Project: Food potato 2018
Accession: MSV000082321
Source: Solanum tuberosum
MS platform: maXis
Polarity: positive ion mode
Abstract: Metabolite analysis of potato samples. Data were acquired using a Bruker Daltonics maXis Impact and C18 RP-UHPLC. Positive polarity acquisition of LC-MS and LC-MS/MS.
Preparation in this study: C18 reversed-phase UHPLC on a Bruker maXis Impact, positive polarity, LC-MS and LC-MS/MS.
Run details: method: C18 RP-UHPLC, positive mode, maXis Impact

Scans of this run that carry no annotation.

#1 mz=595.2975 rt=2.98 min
mz = [129.1011, 136.0730, 147.0413, 253.1628, 317.0592, 408.7086, 409.2100, 435.2348, 470.3015, 476.2446, 476.7411, 534.2982, 569.3700, 576.2635];
intensity = [22.1, 100.0, 37.8, 34.7, 16.7, 37.2, 18.7, 19.2, 26.0, 35.6, 18.2, 49.2, 19.3, 19.1];

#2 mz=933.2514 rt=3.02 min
mz = [317.0614, 318.0648, 319.0672, 479.1119, 480.1145, 771.2018, 772.2053, 773.2084, 933.2512];
intensity = [100.0, 16.8, 2.7, 12.7, 3.0, 15.2, 6.4, 1.6, 7.5];

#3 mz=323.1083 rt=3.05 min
mz = [69.0350, 83.0480, 89.0376, 111.0429, 117.0315, 118.0356, 134.0340, 145.0262, 146.0275, 149.0574, 150.0598, 163.0355, 177.0516, 178.0554];
intensity = [1.6, 1.9, 4.4, 2.4, 18.9, 1.7, 4.3, 92.8, 6.4, 21.6, 1.5, 2.0, 100.0, 9.7];

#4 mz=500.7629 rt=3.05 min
mz = [86.0962, 130.0633, 132.0785, 145.0262, 147.0428, 157.1317, 159.0894, 160.0923, 170.0565, 175.1168, 177.0518, 186.0851, 323.1066, 400.1891];
intensity = [8.2, 11.8, 7.0, 10.3, 7.3, 21.9, 74.0, 7.0, 15.9, 10.0, 100.0, 8.5, 27.0, 7.6];

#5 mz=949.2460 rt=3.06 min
mz = [147.0414, 209.0409, 293.0963, 303.0450, 317.0611, 318.0642, 319.0662, 335.0711, 479.1114, 480.1147, 787.1951, 788.1979, 789.2028, 949.2442];
intensity = [5.6, 2.2, 4.2, 4.3, 100.0, 16.3, 2.4, 2.7, 18.4, 4.5, 15.4, 6.8, 1.7, 10.3];

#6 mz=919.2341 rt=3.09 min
mz = [147.0416, 303.0454, 304.0486, 305.0517, 317.0621, 465.0959, 466.0993, 757.1852, 758.1887, 759.1924, 919.2334];
intensity = [1.7, 100.0, 16.0, 2.5, 1.0, 14.0, 3.3, 14.4, 6.0, 1.5, 8.3];

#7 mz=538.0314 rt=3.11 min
mz = [86.0947, 120.0795, 129.0999, 136.0735, 147.0424, 147.0742, 171.1461, 172.0698, 199.1410, 216.0955, 249.1553, 270.1778, 292.1611, 405.2443];
intensity = [10.8, 13.1, 100.0, 33.1, 15.8, 11.1, 14.9, 11.9, 10.6, 13.2, 14.6, 11.3, 19.5, 11.7];

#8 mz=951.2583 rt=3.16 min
mz = [147.0415, 148.0450, 167.0309, 209.0413, 293.0971, 294.1010, 317.0603, 318.0633, 331.0759, 335.0709, 336.0741, 479.1104, 771.2008, 772.2026];
intensity = [100.0, 9.5, 8.3, 8.6, 34.7, 5.3, 24.0, 4.5, 2.2, 21.2, 4.1, 3.1, 4.2, 1.8];

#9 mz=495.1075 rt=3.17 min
mz = [129.0993, 147.0412, 157.0945, 167.0297, 214.0480, 228.1353, 249.0932, 253.0338, 257.0302, 277.0416, 317.0602, 318.0622, 391.0302, 409.0355];
intensity = [10.8, 52.2, 8.9, 15.4, 8.2, 7.8, 9.1, 7.8, 10.0, 8.3, 100.0, 15.6, 10.6, 26.7];

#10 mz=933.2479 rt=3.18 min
mz = [317.0605, 318.0638, 319.0654, 479.1102, 480.1139, 771.1991, 772.2026, 773.2061, 933.2478];
intensity = [100.0, 19.0, 3.0, 17.7, 4.4, 17.3, 7.4, 2.0, 10.8];

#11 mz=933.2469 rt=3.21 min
mz = [317.0602, 318.0634, 319.0653, 479.1099, 480.1134, 771.1983, 772.2021, 773.2050, 933.2474];
intensity = [100.0, 18.3, 3.0, 18.1, 4.6, 17.4, 7.4, 1.9, 11.2];

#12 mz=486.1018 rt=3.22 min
mz = [84.0803, 86.0940, 110.0689, 120.0785, 129.0998, 147.0412, 167.0296, 185.0120, 253.0346, 295.0418, 302.0370, 317.0592, 318.0627, 321.0594];
intensity = [4.6, 4.3, 4.9, 7.4, 13.2, 14.3, 6.2, 4.9, 4.1, 9.2, 6.8, 100.0, 13.6, 5.0];

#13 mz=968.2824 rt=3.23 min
mz = [147.0410, 293.0965, 317.0601, 318.0632, 319.0653, 335.0693, 479.1098, 480.1128, 771.1980, 772.2028, 773.2070, 933.2476, 934.2512, 935.2537];
intensity = [4.2, 5.1, 100.0, 20.6, 3.7, 6.0, 22.3, 6.3, 20.6, 9.0, 2.1, 19.5, 10.5, 2.9];

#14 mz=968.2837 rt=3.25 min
mz = [147.0411, 167.0308, 209.0407, 275.0865, 293.0968, 294.0993, 317.0598, 318.0627, 335.0701, 336.0740, 479.1099, 480.1124, 771.1984, 933.2486];
intensity = [47.9, 23.2, 17.4, 13.2, 64.2, 9.8, 100.0, 34.3, 86.4, 14.0, 18.9, 8.4, 14.9, 12.8];

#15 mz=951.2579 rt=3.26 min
mz = [147.0412, 148.0446, 167.0308, 209.0407, 210.0443, 275.0864, 276.0899, 293.0969, 294.0998, 317.0601, 318.0640, 335.0704, 336.0738, 479.1093];
intensity = [90.3, 8.7, 35.5, 59.5, 6.1, 27.4, 4.6, 71.3, 11.9, 38.2, 6.7, 100.0, 17.8, 6.1];

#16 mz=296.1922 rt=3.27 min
mz = [84.0795, 93.0675, 103.0525, 119.0446, 120.0524, 120.0784, 121.0824, 129.0993, 130.1016, 147.0397, 148.0455, 200.1375, 270.1772, 285.2272];
intensity = [13.8, 3.7, 20.9, 9.0, 7.2, 100.0, 7.9, 58.1, 4.1, 15.9, 15.9, 3.3, 4.7, 3.1];

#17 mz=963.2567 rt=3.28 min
mz = [147.0408, 167.0313, 293.0972, 317.0603, 318.0635, 319.0656, 335.0705, 349.0854, 479.1097, 480.1135, 801.2079, 802.2107, 803.2162, 963.2573];
intensity = [7.7, 1.6, 5.8, 100.0, 16.1, 2.6, 2.7, 1.5, 18.0, 4.1, 14.1, 6.1, 1.7, 9.4];

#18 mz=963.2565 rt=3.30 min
mz = [147.0409, 293.0967, 294.1003, 317.0597, 318.0625, 319.0664, 331.0765, 349.0856, 479.1095, 480.1122, 801.2079, 802.2112, 803.2142, 963.2553];
intensity = [13.3, 8.9, 1.5, 100.0, 17.0, 2.4, 2.2, 2.6, 18.3, 4.9, 14.3, 6.5, 1.5, 9.3];

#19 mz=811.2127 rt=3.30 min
mz = [111.0417, 129.0989, 147.0411, 148.0449, 169.0466, 195.0247, 213.0871, 231.0961, 257.0736, 275.0862, 293.0970, 294.1001, 808.9161, 809.4205];
intensity = [3.1, 3.5, 100.0, 8.4, 2.9, 5.5, 4.9, 2.8, 2.4, 5.6, 72.3, 14.6, 6.5, 5.5];

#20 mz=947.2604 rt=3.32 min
mz = [147.0411, 293.0959, 301.0642, 331.0746, 332.0779, 333.0802, 493.1240, 494.1274, 785.2118, 786.2141, 787.2178, 947.2596];
intensity = [2.8, 2.7, 2.1, 100.0, 18.2, 2.6, 17.2, 4.5, 17.3, 7.6, 2.0, 11.8];

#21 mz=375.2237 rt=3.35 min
mz = [84.0794, 86.0947, 127.0836, 129.0993, 136.0723, 141.0992, 146.0569, 152.0665, 169.0923, 186.1194, 270.1750, 273.1172, 292.1580, 373.2725];
intensity = [21.6, 15.0, 16.8, 100.0, 51.7, 19.3, 21.9, 13.4, 10.4, 23.9, 7.3, 15.9, 8.9, 10.4];

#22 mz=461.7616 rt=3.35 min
mz = [86.0949, 110.0688, 120.0779, 121.0813, 129.1003, 143.1149, 166.0588, 187.1033, 207.1083, 251.1463, 266.1555, 301.0660, 379.2371, 389.2350];
intensity = [22.2, 52.6, 100.0, 12.6, 45.0, 25.6, 14.9, 12.3, 30.1, 17.4, 34.7, 11.8, 14.0, 12.6];

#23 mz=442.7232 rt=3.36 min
mz = [84.0792, 86.0952, 129.0989, 136.0728, 155.0779, 185.0989, 225.1649, 239.1444, 247.1364, 253.1615, 270.1830, 292.1579, 387.2637, 419.2335];
intensity = [17.6, 13.9, 97.5, 100.0, 11.9, 11.1, 10.7, 19.3, 10.3, 20.5, 10.4, 11.3, 10.8, 13.0];

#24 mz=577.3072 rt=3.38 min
mz = [86.0949, 120.0778, 129.0992, 130.0470, 147.0727, 185.1606, 187.1032, 276.1645, 326.1645, 358.1642, 491.2502, 502.2873, 570.3112, 571.3135];
intensity = [16.5, 17.4, 100.0, 25.2, 36.4, 40.6, 24.1, 20.8, 25.3, 23.3, 18.3, 15.9, 76.9, 24.2];

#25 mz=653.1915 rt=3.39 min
mz = [86.0951, 120.0783, 129.1008, 136.0723, 147.0401, 148.0438, 157.1300, 173.0516, 173.1231, 199.0570, 213.0851, 275.0871, 293.0946, 294.0996];
intensity = [4.0, 4.0, 4.0, 3.0, 100.0, 12.8, 8.2, 3.3, 3.4, 5.9, 4.6, 5.9, 41.1, 8.3];

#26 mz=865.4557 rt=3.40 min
mz = [129.0988, 147.0722, 185.1598, 246.1389, 456.2708, 502.2852, 570.3109, 736.3803, 743.3902, 759.3786, 759.8843, 792.4238, 792.9249, 865.4553];
intensity = [33.2, 11.9, 12.1, 8.2, 10.3, 7.2, 11.5, 6.8, 6.9, 8.9, 8.4, 9.2, 7.9, 100.0];

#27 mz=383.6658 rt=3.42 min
mz = [84.0423, 98.0578, 102.0534, 103.0519, 110.0688, 120.0784, 121.0806, 129.0991, 166.0830, 176.1155, 227.0976, 231.1183, 247.1249, 275.1194];
intensity = [9.7, 8.8, 7.9, 6.5, 100.0, 41.3, 6.8, 8.8, 7.9, 19.8, 29.8, 16.3, 10.9, 9.1];

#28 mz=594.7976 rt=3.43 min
mz = [70.0643, 85.0264, 86.0946, 120.0780, 129.0985, 136.0717, 287.0486, 288.0506, 425.2022, 450.2527, 486.2451, 486.7464, 539.2413, 594.7961];
intensity = [2.5, 2.3, 2.7, 4.8, 6.2, 2.3, 100.0, 14.3, 2.7, 2.6, 7.2, 3.5, 4.2, 6.1];

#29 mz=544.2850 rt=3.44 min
mz = [84.0788, 86.0943, 120.0776, 129.0988, 130.0480, 136.0733, 147.0718, 183.1431, 201.1169, 222.1209, 317.0562, 326.1635, 386.1599, 457.2289];
intensity = [22.7, 27.1, 39.5, 100.0, 26.1, 13.7, 15.1, 14.5, 25.0, 14.3, 26.7, 25.7, 23.6, 34.9];

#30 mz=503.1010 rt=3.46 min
mz = [109.0986, 110.0680, 129.0991, 135.1129, 136.0727, 147.0403, 167.0302, 175.1422, 193.1539, 211.1647, 237.0238, 259.0037, 385.0340, 446.7221];
intensity = [14.6, 14.3, 19.9, 46.3, 14.2, 31.9, 100.0, 24.9, 51.9, 66.4, 18.1, 14.4, 11.7, 14.0];

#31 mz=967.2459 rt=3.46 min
mz = [111.0414, 147.0402, 148.0434, 167.0296, 168.0339, 169.0451, 185.0396, 186.0434, 213.0847, 257.0752, 275.0844, 293.0950, 294.0988, 317.0580];
intensity = [3.2, 70.4, 6.6, 39.7, 3.6, 3.3, 34.9, 3.3, 3.5, 3.8, 8.4, 100.0, 16.9, 4.0];

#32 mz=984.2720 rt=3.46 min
mz = [147.0405, 148.0436, 167.0299, 169.0440, 185.0398, 213.0847, 231.0955, 257.0741, 275.0845, 276.0879, 293.0950, 294.0985, 455.1428, 535.0924];
intensity = [54.1, 5.7, 22.9, 2.5, 22.4, 3.2, 3.2, 3.8, 14.7, 2.7, 100.0, 16.9, 2.8, 5.9];

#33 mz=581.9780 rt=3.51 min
mz = [86.0949, 120.0776, 129.0988, 130.0464, 147.0724, 185.1602, 201.1185, 229.1124, 276.1636, 326.1637, 358.1633, 491.2490, 570.3100, 571.3130];
intensity = [26.9, 17.1, 100.0, 24.8, 34.4, 37.1, 28.8, 16.0, 20.1, 25.5, 24.0, 18.6, 68.9, 20.9];

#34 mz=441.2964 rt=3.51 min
mz = [72.0797, 86.0948, 87.0979, 116.0674, 117.0705, 185.1600, 186.1631, 213.1542, 214.1569, 229.1485, 230.1513, 326.2361];
intensity = [3.7, 27.3, 1.3, 41.5, 2.5, 100.0, 11.5, 60.2, 7.5, 29.1, 3.4, 3.0];

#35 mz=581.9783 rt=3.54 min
mz = [84.0789, 86.0946, 120.0776, 129.0990, 130.0462, 147.0726, 185.1605, 201.1179, 207.1082, 326.1645, 358.1641, 491.2484, 570.3101, 571.3127];
intensity = [15.6, 26.4, 18.2, 100.0, 23.6, 30.7, 33.1, 27.6, 15.0, 24.8, 22.8, 15.2, 57.5, 16.9];

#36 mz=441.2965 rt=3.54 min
mz = [72.0798, 86.0949, 87.0979, 116.0675, 117.0714, 129.0983, 185.1601, 186.1629, 213.1543, 214.1572, 229.1490, 230.1525, 269.1181, 326.2366];
intensity = [3.9, 25.0, 1.5, 40.9, 2.7, 1.8, 100.0, 11.2, 58.3, 6.4, 29.3, 3.5, 2.0, 2.9];

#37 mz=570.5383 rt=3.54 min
mz = [86.0944, 119.0462, 120.0771, 129.0988, 130.0824, 133.0573, 136.0719, 137.0757, 147.1086, 183.1084, 201.1179, 229.1125, 244.0863, 279.0905];
intensity = [10.0, 5.6, 5.7, 9.5, 5.3, 8.0, 100.0, 8.6, 6.5, 16.6, 34.5, 4.6, 6.2, 5.0];

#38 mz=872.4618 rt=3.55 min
mz = [129.0989, 147.0402, 147.0731, 185.1612, 213.1552, 246.1384, 502.2855, 736.3817, 766.3926, 799.4320, 868.4746, 869.4841, 870.4880, 872.4628];
intensity = [39.1, 20.7, 16.9, 15.0, 11.0, 18.1, 13.8, 10.2, 9.4, 10.5, 76.1, 86.8, 27.8, 100.0];

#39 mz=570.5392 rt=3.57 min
mz = [110.0688, 120.0778, 136.0721, 183.1078, 201.1172, 346.7059, 360.7028, 446.7252, 447.2264, 447.7291, 470.2595, 489.2686, 489.7715, 503.2647];
intensity = [25.1, 15.8, 72.9, 13.1, 25.2, 30.6, 17.0, 100.0, 46.5, 12.3, 23.4, 21.0, 9.9, 25.1];

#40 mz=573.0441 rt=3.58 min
mz = [110.0685, 120.0788, 129.0991, 136.0714, 201.1191, 346.7061, 347.2080, 360.7028, 446.7243, 447.2273, 447.7273, 470.2619, 489.2687, 503.2658];
intensity = [22.5, 14.9, 12.5, 45.1, 17.3, 31.4, 15.6, 16.1, 100.0, 53.1, 17.4, 26.3, 19.8, 24.2];

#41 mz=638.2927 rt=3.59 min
mz = [123.0411, 165.0500, 222.1071, 223.1101, 236.1222, 293.1792, 294.1822, 456.2386, 457.2345, 458.2324, 474.2486, 475.2521, 476.2553, 638.2917];
intensity = [4.2, 4.8, 100.0, 13.0, 9.2, 84.0, 15.5, 87.6, 32.9, 6.8, 89.3, 26.8, 4.6, 40.7];

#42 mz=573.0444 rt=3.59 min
mz = [86.0943, 110.0688, 120.0774, 129.0986, 136.0721, 346.7057, 347.2076, 360.7014, 446.7250, 447.2267, 447.7259, 470.2603, 489.2674, 503.2659];
intensity = [13.6, 24.3, 12.5, 14.4, 26.4, 32.5, 12.2, 12.5, 100.0, 40.0, 13.6, 20.6, 19.2, 14.8];

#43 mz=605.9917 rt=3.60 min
mz = [86.0949, 120.0774, 129.0988, 136.0725, 147.0723, 157.1310, 167.0308, 183.1464, 185.1256, 200.1324, 201.1194, 229.1139, 326.1672, 527.3044];
intensity = [19.7, 18.5, 100.0, 31.1, 25.4, 28.7, 21.9, 20.3, 16.3, 14.9, 26.3, 17.1, 12.0, 14.6];

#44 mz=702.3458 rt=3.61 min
mz = [129.0991, 147.0736, 171.1460, 183.1444, 185.0518, 230.0723, 276.1644, 326.1636, 327.1215, 327.1661, 502.2864, 555.2291, 587.8132, 588.3133];
intensity = [54.2, 50.5, 17.0, 43.9, 19.2, 64.8, 20.6, 100.0, 34.8, 20.3, 19.1, 18.8, 47.6, 37.5];

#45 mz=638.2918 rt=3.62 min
mz = [123.0411, 165.0499, 222.1071, 223.1105, 236.1231, 293.1794, 294.1825, 456.2387, 457.2362, 458.2299, 474.2487, 475.2510, 476.2568, 638.2913];
intensity = [5.1, 3.9, 100.0, 15.9, 9.8, 73.1, 16.3, 77.5, 34.3, 8.5, 75.9, 24.2, 3.4, 30.0];

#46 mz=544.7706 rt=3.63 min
mz = [86.0947, 98.0579, 110.0687, 120.0772, 129.0995, 130.0824, 147.1094, 169.0564, 186.0828, 190.0488, 211.1389, 246.1749, 299.1633, 303.1295];
intensity = [48.1, 15.5, 22.7, 33.7, 50.3, 13.5, 22.8, 13.4, 24.0, 100.0, 16.8, 13.5, 26.8, 13.9];

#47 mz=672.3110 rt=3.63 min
mz = [129.0989, 130.0463, 136.0717, 147.0722, 200.0987, 227.0972, 260.1545, 263.1311, 271.1706, 299.1650, 317.0565, 326.1609, 360.1832, 361.1860];
intensity = [33.4, 41.0, 30.7, 72.3, 44.8, 29.5, 25.2, 53.0, 31.5, 24.1, 27.2, 27.1, 100.0, 30.8];

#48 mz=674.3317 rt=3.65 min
mz = [129.0630, 129.0997, 130.0465, 136.0728, 147.0723, 200.0984, 200.1355, 230.0696, 260.1545, 263.1331, 271.1710, 299.1640, 360.1829, 361.1866];
intensity = [22.5, 20.2, 51.3, 27.1, 81.7, 48.9, 18.8, 18.5, 32.4, 47.0, 34.7, 27.2, 100.0, 21.7];

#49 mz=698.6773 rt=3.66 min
mz = [86.0941, 110.0682, 129.0982, 136.0721, 147.0394, 157.0943, 185.1226, 317.1809, 338.1794, 536.3105, 629.7748, 630.2823, 633.3574, 634.3601];
intensity = [16.4, 19.6, 48.4, 14.9, 17.2, 19.4, 14.2, 39.7, 13.4, 12.8, 13.3, 14.3, 100.0, 34.8];

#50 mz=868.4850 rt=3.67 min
mz = [868.4854];
intensity = [100.0];

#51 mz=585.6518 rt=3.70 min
mz = [86.0959, 120.0784, 129.0640, 129.0993, 136.0724, 171.0722, 185.1616, 189.0833, 201.1188, 213.1548, 217.0775, 253.1154, 330.1603, 427.2209];
intensity = [29.9, 38.7, 26.2, 100.0, 25.5, 35.2, 42.6, 32.2, 35.2, 32.7, 78.5, 19.7, 27.3, 26.7];

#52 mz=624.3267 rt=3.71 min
mz = [120.0785, 129.0997, 166.0831, 185.1613, 253.1131, 326.1644, 393.9614, 455.9778, 475.9844, 477.9795, 539.9953, 558.0046, 570.3119, 622.0160];
intensity = [2.4, 2.1, 4.5, 2.0, 4.6, 2.4, 2.3, 2.1, 2.6, 4.4, 10.9, 4.3, 2.0, 100.0];

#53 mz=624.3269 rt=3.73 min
mz = [120.0782, 166.0835, 253.1139, 331.9473, 393.9641, 413.9698, 415.9643, 455.9784, 475.9839, 477.9803, 539.9954, 540.9962, 558.0051, 622.0164];
intensity = [1.3, 1.8, 1.5, 1.4, 2.3, 1.6, 1.5, 2.3, 2.6, 4.7, 11.4, 1.5, 4.4, 100.0];

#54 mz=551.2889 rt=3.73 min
mz = [72.0811, 86.0946, 110.0693, 120.0777, 129.0977, 346.7082, 347.2104, 360.7035, 446.7274, 447.2272, 470.2633, 489.2693, 489.7708, 503.2692];
intensity = [15.7, 23.1, 49.6, 22.8, 23.4, 30.8, 15.0, 21.7, 100.0, 40.8, 27.2, 21.8, 15.7, 18.1];

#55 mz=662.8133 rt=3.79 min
mz = [70.0651, 86.0956, 120.0787, 129.1003, 166.0828, 173.1255, 201.1191, 230.0722, 263.1345, 264.1373, 359.1131, 430.1850, 488.1922, 602.2300];
intensity = [4.8, 3.5, 4.9, 7.5, 3.5, 41.6, 9.4, 5.9, 100.0, 17.3, 6.0, 4.8, 3.5, 6.9];

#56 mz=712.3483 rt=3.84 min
mz = [70.0656, 86.0962, 120.0790, 129.1006, 173.1253, 183.1104, 201.1199, 230.0740, 263.1352, 264.1380, 282.1768, 329.1433, 359.1150, 529.2512];
intensity = [3.1, 3.1, 4.4, 4.6, 10.6, 7.1, 9.4, 2.5, 100.0, 17.8, 4.8, 2.7, 2.7, 2.8];

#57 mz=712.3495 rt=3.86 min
mz = [86.0957, 110.0697, 129.1005, 173.1262, 201.1200, 263.1355, 264.1376, 363.7009, 377.6985, 378.1983, 472.1973, 543.3015, 543.8019, 617.3287];
intensity = [14.8, 16.5, 14.5, 12.1, 12.7, 100.0, 14.4, 11.4, 19.5, 9.3, 9.3, 19.3, 10.1, 8.8];

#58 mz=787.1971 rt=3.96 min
mz = [129.0983, 136.0731, 147.0414, 148.0437, 159.0742, 159.0912, 163.0405, 187.0734, 213.0880, 293.0983, 294.1034, 317.0642, 333.0566, 334.0578];
intensity = [10.3, 8.3, 77.5, 10.0, 8.1, 6.9, 4.9, 4.6, 7.4, 37.3, 8.1, 7.4, 100.0, 24.0];

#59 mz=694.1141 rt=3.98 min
mz = [86.0965, 129.0999, 136.0739, 137.0775, 183.1104, 183.1467, 185.1604, 201.1208, 202.1241, 211.1420, 227.1009, 229.1152, 251.1009, 279.0943];
intensity = [7.8, 10.7, 100.0, 9.2, 28.0, 18.6, 6.3, 78.8, 10.2, 6.7, 8.2, 11.3, 9.4, 11.1];

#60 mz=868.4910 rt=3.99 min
mz = [413.1297, 866.4769, 868.4915];
intensity = [1.5, 100.0, 62.3];

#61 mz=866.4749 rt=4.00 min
mz = [866.4756];
intensity = [100.0];

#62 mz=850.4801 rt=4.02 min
mz = [850.4813];
intensity = [100.0];

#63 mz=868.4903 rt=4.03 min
mz = [866.4738, 868.4905];
intensity = [6.7, 100.0];

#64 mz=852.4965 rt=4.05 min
mz = [850.4805, 852.4964];
intensity = [9.4, 100.0];

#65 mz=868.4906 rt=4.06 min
mz = [866.4745, 868.4909];
intensity = [0.8, 100.0];

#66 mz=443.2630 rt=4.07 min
mz = [85.0271, 97.0257, 129.0535, 147.0566, 398.3366, 399.3393, 400.3488, 401.3514];
intensity = [6.5, 3.6, 4.0, 2.5, 100.0, 34.1, 15.9, 4.2];

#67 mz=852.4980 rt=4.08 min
mz = [850.4816, 852.4991];
intensity = [0.6, 100.0];

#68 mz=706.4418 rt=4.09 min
mz = [120.0782, 129.1013, 136.0741, 263.1351, 333.1503, 704.4282, 706.4423];
intensity = [2.2, 0.7, 0.8, 2.6, 0.8, 1.3, 100.0];

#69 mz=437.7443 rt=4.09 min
mz = [71.0493, 85.0278, 98.0954, 111.0415, 129.0533, 147.0602, 153.0503, 171.0644, 183.1744, 380.3305, 398.3374, 399.3407, 400.3413, 437.7443];
intensity = [2.7, 11.1, 1.5, 2.7, 6.8, 4.0, 2.3, 1.6, 1.3, 1.6, 100.0, 29.7, 4.7, 3.2];

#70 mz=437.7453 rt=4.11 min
mz = [85.0282, 98.0950, 111.0419, 120.0788, 129.0524, 147.0612, 183.1721, 218.1435, 219.1420, 398.3377, 399.3387, 437.7498];
intensity = [11.7, 7.1, 4.5, 6.1, 11.7, 6.3, 6.7, 3.2, 3.1, 100.0, 32.1, 5.2];

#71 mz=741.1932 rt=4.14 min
mz = [86.0960, 129.0992, 147.0421, 148.0456, 253.1925, 271.2002, 275.0911, 287.0510, 288.0543, 293.0975, 379.2962, 433.2559, 577.3681, 622.0259];
intensity = [7.2, 9.5, 82.9, 13.3, 25.5, 8.9, 6.9, 100.0, 16.6, 29.9, 6.4, 9.7, 11.3, 6.5];

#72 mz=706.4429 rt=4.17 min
mz = [86.0938, 129.1008, 136.0745, 147.0404, 159.0899, 173.1273, 183.1089, 263.1351, 264.1416, 622.0210, 704.4182, 706.4434];
intensity = [0.9, 1.4, 0.9, 0.5, 0.6, 0.8, 0.5, 1.9, 0.6, 0.5, 1.2, 100.0];

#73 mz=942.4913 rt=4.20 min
mz = [129.0998, 173.1267, 201.1212, 218.1474, 245.1252, 331.2313, 478.2967, 821.4809, 894.5134, 895.5112, 938.4979, 939.5018, 940.5037, 942.4900];
intensity = [5.7, 4.2, 3.5, 7.5, 2.6, 2.8, 3.3, 3.2, 6.2, 4.6, 84.0, 100.0, 36.8, 31.1];

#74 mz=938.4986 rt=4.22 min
mz = [129.1010, 218.1481, 894.5099, 895.5121, 896.5117, 935.4701, 935.9750, 936.4794, 938.4988];
intensity = [0.6, 0.6, 5.8, 2.7, 0.8, 0.7, 1.1, 0.8, 100.0];

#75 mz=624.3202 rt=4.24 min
mz = [129.1012, 173.1270, 217.1314, 245.1269, 344.1928, 393.9669, 413.9709, 415.9681, 455.9811, 475.9872, 477.9835, 539.9993, 558.0110, 622.0215];
intensity = [1.9, 3.2, 1.4, 2.2, 1.6, 2.6, 1.4, 1.6, 2.4, 2.5, 4.6, 11.7, 4.0, 100.0];

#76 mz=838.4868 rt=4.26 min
mz = [120.0767, 147.0389, 185.1633, 233.1499, 300.1539, 838.4855];
intensity = [1.5, 2.7, 1.8, 1.3, 1.6, 100.0];

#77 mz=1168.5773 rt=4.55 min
mz = [228.1307, 357.1734, 487.3204, 542.2533, 655.3377, 673.3815, 772.4454, 900.5019, 901.5074, 999.5735, 1000.5726, 1009.4564, 1112.6520, 1168.5802];
intensity = [64.1, 23.0, 26.9, 40.6, 25.5, 100.0, 50.6, 71.1, 35.4, 70.0, 28.4, 24.7, 37.6, 53.8];

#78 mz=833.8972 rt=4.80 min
mz = [120.0808, 136.0751, 185.1644, 431.2072, 467.2008, 772.3210, 775.3531, 784.3643, 784.8727, 787.3500, 833.8964];
intensity = [8.8, 5.8, 7.7, 5.9, 9.0, 5.7, 5.2, 6.5, 5.5, 6.4, 100.0];

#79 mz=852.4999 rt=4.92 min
mz = [850.4828, 850.7966, 852.5026];
intensity = [5.0, 1.5, 100.0];

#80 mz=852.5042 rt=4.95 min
mz = [850.4842, 852.5031];
intensity = [5.9, 100.0];

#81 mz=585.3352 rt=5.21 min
mz = [102.0903, 115.0386, 123.1159, 159.0640, 202.1087, 216.1214, 217.1250, 298.1980, 324.2121, 371.2155, 372.2197, 558.0158, 585.3392];
intensity = [8.1, 10.7, 24.5, 13.5, 11.8, 100.0, 12.4, 3.9, 20.1, 46.0, 10.4, 5.0, 32.0];

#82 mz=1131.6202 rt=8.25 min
mz = [162.0753, 261.0370, 262.2529, 516.4761, 517.4792, 534.4870, 535.4900, 536.4952, 598.1346, 776.4996, 777.4988, 952.5296, 953.5345, 1131.6067];
intensity = [19.2, 20.5, 19.4, 40.4, 12.5, 100.0, 35.3, 6.8, 21.3, 6.1, 3.4, 10.8, 4.9, 15.0];

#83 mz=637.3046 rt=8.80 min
mz = [393.0799, 449.1490, 450.1548, 581.2445, 637.3016];
intensity = [3.8, 21.4, 5.1, 5.3, 100.0];

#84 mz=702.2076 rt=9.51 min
mz = [223.0618, 225.0434, 266.9988, 281.0491, 285.0088, 299.0609, 300.0649, 355.0704, 356.0687, 357.0668, 359.0280, 360.0267, 371.1021, 429.0877];
intensity = [40.5, 20.7, 15.1, 25.1, 37.8, 59.7, 20.6, 100.0, 36.2, 21.3, 47.8, 15.7, 17.2, 21.4];

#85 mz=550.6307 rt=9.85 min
mz = [282.2773, 550.6279];
intensity = [3.1, 100.0];

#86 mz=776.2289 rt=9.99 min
mz = [223.0650, 281.0522, 285.0117, 297.0826, 299.0613, 300.0617, 355.0701, 356.0708, 357.0680, 359.0263, 360.0292, 371.0995, 429.0891, 430.0881];
intensity = [49.8, 14.1, 17.6, 15.4, 50.4, 15.3, 100.0, 28.3, 25.9, 41.8, 14.0, 33.2, 22.7, 17.7];

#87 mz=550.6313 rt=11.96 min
mz = [298.3449, 550.6287];
intensity = [5.0, 100.0];
